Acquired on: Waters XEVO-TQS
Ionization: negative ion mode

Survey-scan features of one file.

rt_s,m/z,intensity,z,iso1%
24,62.027,1.1e7,-,-
37,223.044,1.1e8,-,-
37,222.852,1.0e8,-,-
37,238.921,5.4e7,-,-
37,238.985,4.8e7,-,-
37,238.729,3.9e7,-,-
37,298.970,2.7e7,-,-
37,298.842,2.3e7,-,-
37,298.778,2.3e7,-,-
37,298.714,2.3e7,-,-
37,478.787,2.1e7,-,-
37,298.906,2.0e7,-,-
37,299.034,1.9e7,-,-
37,299.098,1.7e7,-,-
37,298.522,1.7e7,-,-
37,299.226,1.5e7,-,-
37,61.899,1.3e7,-,-
42,449.981,1.3e8,-,-
42,451.774,1.3e8,-,-
42,480.899,1.3e8,-,-
42,480.963,1.3e8,-,-
42,481.027,1.3e8,-,-
42,481.091,1.3e8,-,-
42,481.155,1.3e8,-,-
42,481.219,1.3e8,-,-
42,481.283,1.3e8,-,-
42,481.348,1.3e8,-,-
42,481.412,1.3e8,-,-
42,451.838,1.3e8,-,-
42,451.902,1.3e8,-,-
42,451.966,1.3e8,-,-
42,452.286,1.3e8,-,-
42,283.414,1.3e8,-,-
42,283.478,1.3e8,-,-
42,283.542,1.3e8,-,-
42,254.926,1.3e8,-,-
42,283.350,1.3e8,-,-
42,282.838,1.3e8,-,-
42,283.286,1.3e8,-,-
42,282.902,1.3e8,-,-
42,282.774,1.3e8,-,-
42,282.966,1.3e8,-,-
42,283.030,1.3e8,-,-
42,283.094,1.3e8,-,-
42,282.710,1.3e8,-,-
42,255.438,1.3e8,-,-
42,255.310,1.3e8,-,-
42,255.246,1.3e8,-,-
42,255.118,1.3e8,-,-
42,255.054,1.3e8,-,-
42,254.990,1.3e8,-,-
42,283.158,1.3e8,-,-
42,283.222,1.3e8,-,-
42,254.862,1.3e8,-,-
42,254.798,1.3e8,-,-
42,254.734,1.3e8,-,-
42,717.158,1.3e8,-,-
42,716.966,1.3e8,-,-
42,452.222,1.3e8,-,-
42,450.045,1.3e8,-,-
42,452.350,1.3e8,-,-
42,481.476,1.3e8,-,-
42,450.237,1.3e8,-,-
42,717.222,1.3e8,-,-
42,451.710,1.3e8,-,-
42,716.902,1.3e8,-,-
42,282.646,1.3e8,-,-
42,449.789,1.3e8,-,-
42,451.646,1.3e8,-,-
42,452.478,1.2e8,-,-
42,452.542,9.7e7,-,-
42,716.710,9.4e7,-,-
42,451.582,8.6e7,-,-
42,480.515,8.4e7,-,-
42,450.558,8.1e7,-,-
42,452.606,7.4e7,-,-
42,451.518,6.5e7,-,-
42,452.670,5.7e7,-,-
42,241.034,5.5e7,-,-
42,241.098,5.4e7,-,-
42,240.970,5.4e7,-,-
42,241.162,5.3e7,-,-
42,240.906,5.3e7,-,-
42,241.226,5.2e7,-,-
42,450.622,5.1e7,-,-
42,450.686,4.8e7,-,-
42,452.798,4.6e7,-,-
42,240.842,4.5e7,-,-
42,453.310,4.4e7,-,-
42,240.778,4.4e7,-,-
42,453.182,4.3e7,-,-
42,451.454,4.3e7,-,-
42,450.750,4.1e7,-,-
42,450.878,4.0e7,-,-
42,451.006,4.0e7,-,-
42,477.891,3.9e7,-,-
42,451.262,3.9e7,-,-
42,451.198,3.9e7,-,-
42,451.070,3.8e7,-,-
42,453.054,3.8e7,-,-
